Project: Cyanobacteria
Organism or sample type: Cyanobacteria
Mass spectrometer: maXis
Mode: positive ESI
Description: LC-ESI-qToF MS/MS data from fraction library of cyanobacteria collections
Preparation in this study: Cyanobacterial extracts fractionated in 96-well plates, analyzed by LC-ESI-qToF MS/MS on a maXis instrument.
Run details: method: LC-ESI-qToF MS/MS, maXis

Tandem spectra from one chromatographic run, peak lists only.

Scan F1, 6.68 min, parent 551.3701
95.0927;52  142.0583;44  155.0704;46  157.0869;51  171.0629;79  186.0836;87  198.9256;65  199.0961;95  211.1448;45  219.1022;49
219.9988;51  226.9430;49  235.0893;54  288.1281;46  301.2197;44  306.1692;52  316.2352;49  351.2491;45  361.1015;48  389.0583;44
392.1934;60  399.1772;48  410.8570;45  425.2215;70  426.2317;43  448.1659;45  452.9736;51  465.2399;100  467.2540;81  472.7338;48
489.3299;51  510.8307;45  521.8204;44  535.8117;43  542.2626;49  548.3790;43

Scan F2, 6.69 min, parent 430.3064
91.0510;15  100.1143;15  100.9265;12  105.0685;21  107.0842;15  111.0438;10  118.0729;10  122.0946;21  123.0532;11  123.1150;12
135.0793;11  141.0731;10  147.1126;12  151.0766;11  175.1184;14  180.1050;10  203.0721;10  212.1089;12  217.1553;20  226.9579;10
228.1439;11  231.1631;11  235.1676;20  262.1756;10  263.1650;24  305.0141;12  366.2431;30  366.2736;14  369.1833;16  384.2534;100
386.2563;17  398.1797;12  399.2444;12  412.2827;45  413.2843;14  427.3131;10

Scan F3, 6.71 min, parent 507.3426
111.0458;53  115.0367;53  131.0477;53  142.0535;46  155.0678;95  171.0623;82  186.0863;46  199.0996;54  214.1137;55  215.0817;85
223.0915;43  243.1145;45  245.0588;59  259.1135;52  269.1437;56  287.1559;47  295.1946;58  304.0519;46  317.1312;42  347.2468;49
351.1744;53  352.2494;42  363.0404;46  369.1831;45  371.2281;44  371.3355;46  381.1723;43  421.2168;100  435.2364;47  451.2722;45
458.1689;41  471.9940;54  477.3101;48  480.8431;43  487.3066;42  505.3131;44

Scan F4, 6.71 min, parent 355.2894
133.1041;21  146.0667;23  157.0944;26  163.1156;21  165.1263;40  166.1341;20  175.1289;29  181.0866;26  219.1758;20  220.1286;20
247.1727;19  254.0861;19  258.3036;28  273.1059;29  277.1069;26  279.2281;19  288.9193;19  289.9282;19  291.3091;22  311.0396;19
313.2796;17  315.1919;21  317.2517;22  318.2447;15  331.3053;22  335.2502;49  336.2593;39  338.8640;22  349.0702;17  353.2643;100

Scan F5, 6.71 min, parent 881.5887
140.9549;5  149.0623;7  183.1090;5  187.1053;8  219.1375;7  226.9429;7  300.0877;7  311.9248;5  321.0563;5  347.8441;5
401.2954;5  415.1403;5  423.2290;7  433.2622;6  452.2758;100  453.2794;61  454.2837;21  469.2220;5  471.2678;6  484.3191;5
515.3388;5  610.2695;6  610.8105;5  619.3549;5  622.3304;5  670.3057;7  680.3708;7  685.4576;6  726.4477;5  727.4136;5
732.3875;6  758.4098;6  780.5597;9  845.5565;5  863.4819;6  878.8672;6

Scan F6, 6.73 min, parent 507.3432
112.0505;67  142.0581;58  155.0685;91  158.9633;58  165.0199;58  177.1230;45  179.1019;49  200.1024;43  220.0812;47  232.0806;49
233.1795;58  235.2142;45  259.1147;44  260.1106;50  306.8658;43  315.1598;59  320.0832;70  338.1826;74  357.6864;60  372.2370;45
379.1617;64  380.2244;47  382.1051;59  391.1649;48  393.3092;52  405.1758;50  421.2164;100  441.3028;51  449.2446;51  449.7890;51
470.3389;59  476.0365;57  482.2360;44  487.2315;72  487.3062;43  504.8513;48

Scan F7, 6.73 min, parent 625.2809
145.1012;7  147.0738;10  155.0826;8  165.0889;8  173.0986;12  177.0886;9  184.9773;7  186.1160;8  197.0853;10  215.0932;8
220.9353;7  270.0978;9  299.0849;10  342.2539;6  351.1592;6  355.0600;7  381.2069;8  398.9263;6  407.2457;7  429.1866;8
444.8513;9  464.1395;7  468.1334;8  471.1248;6  480.2625;8  497.3085;7  515.0132;7  549.8196;6  582.3201;8  589.0973;8
593.2424;7  608.3088;7  608.3579;7  622.3101;6  622.8018;8  623.2650;100

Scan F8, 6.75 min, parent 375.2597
153.1308;9  159.1140;7  161.0505;8  161.0935;6  163.9760;6  169.1052;11  192.1102;6  193.0825;8  245.0776;9  249.1072;7
249.1544;6  262.8950;6  291.1733;7  329.3798;10  339.2049;6  340.2064;6  343.2307;7  345.1360;6  355.1505;8  357.2766;6
372.8367;7  373.1387;6  373.2353;100

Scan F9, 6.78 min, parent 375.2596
143.0397;8  157.0568;5  158.9534;6  179.0649;5  189.1041;5  195.0817;5  202.0849;5  203.1814;5  205.0866;6  217.1211;5
231.0966;4  239.1041;6  274.1728;5  305.9186;4  320.0694;4  327.1370;5  337.2906;4  339.1977;5  342.7516;5  343.2419;5
345.2471;5  357.2278;6  364.8708;4  369.1031;4  369.9754;5  371.2207;6  373.2336;100

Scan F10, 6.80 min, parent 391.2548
94.0281;23  147.9877;22  179.1028;35  180.1076;23  231.1145;20  235.1282;18  236.1340;14  256.1042;18  273.1354;14  313.1139;25
319.1262;41  324.9085;20  333.2306;21  335.1808;22  337.2866;17  343.0498;22  345.1913;17  346.2423;17  347.1873;20  354.1157;20
355.1652;18  361.0634;16  361.2369;12  381.2265;18  383.1993;23  388.2379;20  388.8970;16  389.1758;14  389.2319;100  389.3367;15

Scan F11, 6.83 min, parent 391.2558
45.9947;27  139.0708;17  167.1361;21  177.1284;26  179.1024;25  180.1023;17  186.0265;19  191.1348;21  197.1134;21  209.0387;20
213.0897;18  218.0134;17  235.1301;72  236.1313;14  265.1360;19  267.0613;23  271.1523;18  275.1721;20  291.0883;21  307.2182;22
315.1812;18  317.2056;16  325.8344;17  328.2464;25  333.3069;18  346.2164;24  350.8872;18  352.8660;19  356.1412;21  369.1410;24
369.1945;21  371.2050;18  389.1876;22  389.2317;100

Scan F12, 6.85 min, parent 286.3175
95.0887;53  103.0712;43  112.0843;57  113.1298;55  119.0849;58  125.0994;45  150.1333;49  159.1139;58  167.9862;39  168.0636;54
177.1654;37  184.8799;39  186.9642;42  207.0950;43  211.1764;67  220.9324;100  232.8576;40  238.0493;46  244.2617;39  248.2533;44
250.1290;42  260.9299;45  263.0882;62  266.2519;41  268.1519;76  272.1363;62  280.9034;60  284.2963;30  284.3333;76
